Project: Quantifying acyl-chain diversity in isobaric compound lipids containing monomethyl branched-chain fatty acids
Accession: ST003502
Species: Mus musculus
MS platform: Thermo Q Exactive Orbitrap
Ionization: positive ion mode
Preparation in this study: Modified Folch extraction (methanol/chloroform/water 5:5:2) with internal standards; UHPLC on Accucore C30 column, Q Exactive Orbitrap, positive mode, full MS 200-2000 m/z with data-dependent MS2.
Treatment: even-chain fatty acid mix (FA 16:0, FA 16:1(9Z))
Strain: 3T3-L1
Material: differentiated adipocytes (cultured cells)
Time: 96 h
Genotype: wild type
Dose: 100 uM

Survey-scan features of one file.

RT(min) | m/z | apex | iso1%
21.37 | 309.3258 | 5.4e5 | 29
21.39 | 780.6698 | 6.9e5 | 55
21.39 | 636.5557 | 5.9e5 | 43
21.39 | 683.5215 | 5.7e5 | -
21.39 | 623.6191 | 5.4e5 | -
21.40 | 799.6684 | 3.3e6 | 45
21.40 | 821.6502 | 6.9e5 | 38
21.40 | 704.5569 | 6.4e5 | 42
21.40 | 562.5557 | 4.9e5 | 35
21.43 | 730.5741 | 4.1e6 | 47
21.43 | 752.5564 | 9.5e5 | 45
21.43 | 706.5976 | 4.3e5 | 63
21.45 | 816.6472 | 2.9e6 | 50
21.45 | 838.6291 | 4.3e5 | 52
21.45 | 770.6499 | 4.0e5 | 56
21.46 | 946.7187 | 6.6e5 | 72
21.46 | 968.7004 | 6.3e5 | 56
21.46 | 780.5896 | 4.9e5 | 55
21.47 | 790.6308 | 1.9e6 | 48
21.47 | 826.6674 | 5.6e5 | 49
21.49 | 842.6625 | 1.0e6 | 50
21.49 | 851.6386 | 5.5e5 | 46
21.52 | 395.3148 | 8.8e5 | 31
21.52 | 688.4988 | 4.7e5 | -
21.52 | 903.6542 | 4.3e5 | 48
21.53 | 756.6339 | 5.2e5 | 54
21.55 | 806.6867 | 6.2e5 | 59
21.55 | 906.2587 | 4.8e5 | 91
21.58 | 643.5269 | 4.0e6 | 45
21.58 | 603.5344 | 1.8e6 | 49
21.58 | 595.5292 | 1.6e6 | 42
21.58 | 621.5451 | 5.9e5 | 43
21.58 | 607.4692 | 4.9e5 | 43
21.58 | 742.6207 | 4.4e5 | 42
21.58 | 1212.0337 | 3.9e5 | 106
21.59 | 782.6055 | 2.9e6 | 53
21.59 | 341.3045 | 1.9e6 | 24
21.59 | 381.2993 | 1.6e6 | 23
21.59 | 808.6213 | 1.3e6 | -
21.59 | 645.5443 | 1.2e6 | 44
21.59 | 687.4955 | 1.0e6 | -
21.59 | 688.5870 | 1.0e6 | 48
21.59 | 633.4852 | 1.0e6 | 40
21.59 | 535.4721 | 9.3e5 | 37
21.59 | 629.5499 | 8.4e5 | 50
21.59 | 690.6018 | 7.1e5 | 46
21.59 | 732.5851 | 6.9e5 | 48
21.59 | 804.5869 | 5.8e5 | 45
21.59 | 569.5132 | 5.4e5 | 29
21.59 | 758.6000 | 5.3e5 | 44
21.59 | 796.6642 | 5.3e5 | -
21.59 | 1186.0183 | 4.9e5 | 101
21.59 | 683.4979 | 4.2e5 | 53
21.60 | 768.6344 | 2.1e6 | 50
21.60 | 726.6234 | 1.9e6 | 48
21.60 | 794.6494 | 8.6e5 | 62
21.60 | 754.6522 | 5.5e5 | 42
21.60 | 690.5665 | 4.1e5 | -
21.60 | 693.5427 | 3.9e5 | -
21.63 | 728.5816 | 9.3e5 | 44
21.63 | 773.5910 | 7.3e5 | 79
21.63 | 311.2576 | 5.2e5 | 28
21.63 | 716.5815 | 4.9e5 | 54
21.66 | 810.6824 | 3.8e6 | 57
21.66 | 792.6706 | 2.3e6 | 52
21.66 | 693.5838 | 8.5e5 | -
21.66 | 630.6176 | 4.6e5 | 60
21.68 | 696.6127 | 3.6e6 | 44
21.68 | 367.2836 | 2.1e6 | 22
21.68 | 369.2994 | 1.4e6 | 24
21.68 | 549.4873 | 1.1e6 | 34
21.68 | 725.6481 | 9.6e5 | 29
21.69 | 752.6389 | 1.9e6 | 50
21.69 | 661.4801 | 1.7e6 | 43
21.69 | 619.4905 | 9.9e5 | 34
21.69 | 757.5941 | 8.7e5 | -
21.69 | 575.5009 | 4.2e5 | 41
21.69 | 602.5866 | 4.2e5 | 52
21.69 | 620.5971 | 4.2e5 | 42
21.71 | 531.4406 | 7.6e5 | 44
21.71 | 832.7020 | 6.1e5 | 68
21.72 | 760.5843 | 1.3e6 | -
21.72 | 732.5519 | 5.6e5 | -
21.73 | 835.6661 | 3.4e6 | 48
21.73 | 579.5818 | 1.5e6 | 43
21.73 | 680.7011 | 9.4e5 | 40
21.75 | 576.5710 | 1.9e6 | 40
21.75 | 594.5815 | 1.6e6 | 42
21.75 | 778.6547 | 7.1e5 | 57
21.75 | 616.5637 | 5.6e5 | 35
21.75 | 650.5712 | 4.8e5 | 38
21.76 | 766.6547 | 3.1e6 | 53
21.76 | 604.6024 | 6.3e5 | 44
21.76 | 622.6127 | 4.2e5 | 45
21.78 | 628.6023 | 3.5e6 | 45
21.78 | 646.6129 | 3.1e6 | 45
21.79 | 692.5818 | 1.4e6 | -
21.79 | 668.5943 | 1.0e6 | -
21.81 | 591.6547 | 6.8e5 | 43
21.82 | 827.7049 | 4.0e5 | 60
